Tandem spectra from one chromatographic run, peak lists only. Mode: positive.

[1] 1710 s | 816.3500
M/Z	Relative
661.4864	100
663.4484	211
685.4348	999
685.4789	107
686.4495	384
687.4393	198
723.5069	117
727.5036	106
737.4120	101
746.4398	440
746.4743	122
747.4526	180
762.4141	260
762.4374	140

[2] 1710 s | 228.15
M/Z	Relative
55.0523	999
57.0692	992
77.0356	672
79.0520	697
81.0680	571
88.0739	516
95.0852	552
105.0669	458
111.0420	470
190.9949	481
190.9988	488
207.0307	729
207.0348	658
215.1232	738

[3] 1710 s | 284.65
M/Z	Relative
57.0692	999
67.0507	391
69.0669	399
69.0692	755
71.0845	471
88.0739	428
95.0838	656
201.0433	760
201.0493	636
250.9621	628
250.9710	522
266.9931	660
266.9977	730
279.0939	746

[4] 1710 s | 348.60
M/Z	Relative
57.0692	311
95.0865	289
203.0507	424
210.1083	828
326.9527	378
326.9654	999
326.9730	662
327.0746	637
327.0797	464
327.9637	402
327.9688	336
327.9739	359
328.9636	461
331.2055	390

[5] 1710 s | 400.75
M/Z	Relative
57.0682	506
95.0811	364
111.0434	388
184.8887	402
184.8925	463
215.1232	381
215.1273	425
283.2557	559
283.2628	801
311.2929	462
311.3004	386
327.0797	999
385.2357	331
399.1775	386

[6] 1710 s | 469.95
M/Z	Relative
57.0682	137
184.8868	34
327.0771	906
328.0782	119
383.1418	836
384.1454	166
439.2033	999
440.2041	259
441.2032	45
441.2975	257
442.2949	59
443.2017	45
455.3085	43
459.1658	46

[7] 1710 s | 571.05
M/Z	Relative
383.1446	125
439.2062	331
440.2041	93
440.2189	86
495.2661	999
496.2694	221
522.6069	98
527.4124	87
531.2462	100
547.2320	98
551.3281	519
552.3207	184
552.3405	159
553.3967	95

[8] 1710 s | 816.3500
M/Z	Relative
663.4482	116
663.4772	76
664.4503	71
685.4383	999
686.4273	355
686.4457	366
687.4318	104
687.4502	106
723.4992	84
737.4042	69
746.4282	286
747.4371	134
762.4140	156
763.4493	93

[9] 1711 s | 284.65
M/Z	Relative
55.0523	432
57.0692	972
67.0518	333
69.0680	426
71.0822	449
88.0739	333
201.0433	999
250.9598	460
250.9665	714
250.9732	458
266.9931	717
266.9977	858
279.0893	523
279.0939	501

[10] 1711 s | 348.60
M/Z	Relative
69.0680	267
203.0467	318
210.1103	974
326.9578	665
326.9654	701
326.9705	999
326.9781	389
327.0746	382
327.0797	335
327.9587	372
327.9637	450
327.9714	292
328.9585	295
328.9713	277

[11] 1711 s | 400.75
M/Z	Relative
57.0682	493
67.0530	301
111.0405	270
184.8868	363
283.2604	655
283.2675	517
311.2905	309
311.2954	361
327.0670	496
327.0746	928
327.0797	999
327.0847	589
385.2357	252
399.1803	249

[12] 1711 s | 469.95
M/Z	Relative
57.0692	116
327.0797	742
328.0807	128
383.1391	756
384.1454	183
439.2062	999
440.2100	263
441.2916	238
442.3008	58
443.2047	35
443.2992	39
443.3317	34
455.3145	35
459.1748	55

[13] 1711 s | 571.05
M/Z	Relative
133.0816	67
184.8868	55
383.1446	113
439.2033	392
440.2012	155
495.2661	999
496.2694	264
520.4205	66
531.2365	65
533.2897	55
547.2320	58
550.6328	58
551.3347	493
552.3339	210

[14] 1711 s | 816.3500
M/Z	Relative
607.3851	81
647.4767	85
663.4519	111
664.4647	95
679.4424	80
685.4346	999
686.4347	497
687.4465	119
701.4038	109
746.4243	296
747.4525	119
762.3792	90
762.4102	145
763.4028	101

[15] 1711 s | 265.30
M/Z	Relative
57.0681	313
71.0821	89
71.0845	89
81.0667	86
88.0739	138
102.0881	106
256.2534	351
256.2624	999
256.2737	330
256.2849	113
256.2984	120
257.2634	251
257.2679	119
257.2724	94

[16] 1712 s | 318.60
M/Z	Relative
57.0703	326
69.0668	201
81.0680	252
109.0978	205
135.0401	494
153.0679	194
161.0938	999
232.0748	447
311.1615	249
311.2952	638
312.3215	735
312.3587	926
313.3246	265
313.3643	356

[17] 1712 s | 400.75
M/Z	Relative
57.0692	294
184.8848	251
184.8924	205
283.2555	285
283.2626	385
283.2720	210
311.2903	247
327.0744	887
327.0794	999
327.0921	220
328.0754	192
383.1388	246
383.1443	246
385.2355	227

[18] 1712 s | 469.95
M/Z	Relative
57.0692	202
327.0769	806
328.0831	134
383.1388	815
384.1424	151
439.2060	999
439.2325	35
440.2068	249
441.2973	252
442.2946	54
442.3094	62
443.2044	38
455.3083	34
459.1746	42

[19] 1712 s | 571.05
M/Z	Relative
383.1443	148
439.2001	349
440.2009	108
440.2157	114
495.2689	999
496.2660	354
522.6002	102
527.3992	106
527.4153	136
531.3494	95
547.2284	107
550.6358	159
551.3311	574
552.3369	179

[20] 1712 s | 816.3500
M/Z	Relative
607.3917	90
663.4659	111
663.4804	104
685.4453	999
686.4343	441
687.4351	152
688.4439	83
723.5063	137
746.4277	282
746.4431	316
747.4482	137
747.4904	130
762.4019	179
763.4062	89

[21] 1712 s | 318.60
M/Z	Relative
135.0385	457
135.0418	640
135.0467	358
161.0938	999
232.0726	398
232.0790	460
311.2878	481
311.2977	564
312.3165	559
312.3239	849
312.3438	541
312.3587	870
312.3636	821
312.3711	500

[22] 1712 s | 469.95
M/Z	Relative
57.0681	155
327.0794	670
328.0754	122
383.1361	706
384.1452	153
439.2030	999
440.2098	232
441.2177	45
441.2943	219
442.3064	67
443.3049	44
443.3374	44
455.3053	36
459.1836	51

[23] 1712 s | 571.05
M/Z	Relative
89.0594	91
133.0832	104
383.1388	147
439.2001	343
440.2068	167
495.2627	999
496.2722	281
522.5938	90
527.4089	102
547.2251	92
551.3311	454
552.3072	83
552.3303	197
553.3799	95

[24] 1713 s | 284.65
M/Z	Relative
55.0523	385
57.0692	999
67.0518	317
69.0692	668
71.0845	424
88.0726	299
95.0838	294
201.0453	705
250.9665	786
266.9976	845
279.0939	600
282.2713	372
282.2807	458
282.2949	303

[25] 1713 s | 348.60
M/Z	Relative
57.0682	349
184.8868	250
203.0467	258
203.0507	308
210.1042	440
210.1103	466
326.9654	999
327.0720	206
327.9561	260
327.9637	406
328.9458	205
328.9509	231
328.9585	256
328.9662	205

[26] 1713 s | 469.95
M/Z	Relative
57.0692	129
327.0771	712
328.0832	126
383.1390	684
384.1426	183
439.2062	999
440.2100	271
441.2090	41
441.2946	198
442.3066	82
443.1987	43
455.3085	47
455.3235	51
457.3507	58

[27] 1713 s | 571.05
M/Z	Relative
383.1335	183
383.1473	100
439.2003	303
440.2012	127
495.2661	999
496.2725	281
527.3995	86
531.2526	102
547.2319	90
550.6229	87
551.3281	555
552.3339	180
553.3373	108
553.3934	139

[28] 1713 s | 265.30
M/Z	Relative
57.0682	403
69.0680	103
71.0822	148
88.0739	173
95.0838	93
102.0896	115
109.0993	107
256.2491	141
256.2625	999
256.2670	755
256.2805	135
256.2895	99
256.2985	97
257.2635	178

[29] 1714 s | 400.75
M/Z	Relative
57.0692	398
73.0448	419
184.8849	316
283.2580	614
283.2627	671
311.2929	388
327.0746	999
327.0822	736
327.0898	500
328.0782	309
383.1363	288
383.1473	280
385.2412	331
399.1747	290

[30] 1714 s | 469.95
M/Z	Relative
57.0682	126
184.8868	35
327.0796	737
328.0807	139
383.1390	700
384.1399	135
439.2033	999
440.2041	227
441.2120	35
441.2975	196
442.3007	86
443.1987	35
455.3085	55
459.1778	36

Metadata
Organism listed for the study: Water
Study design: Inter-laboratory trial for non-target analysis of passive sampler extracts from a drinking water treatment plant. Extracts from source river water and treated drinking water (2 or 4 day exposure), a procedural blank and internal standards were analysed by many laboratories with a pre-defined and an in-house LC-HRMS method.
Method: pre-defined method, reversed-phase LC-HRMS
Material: drinking water passive sampler extract
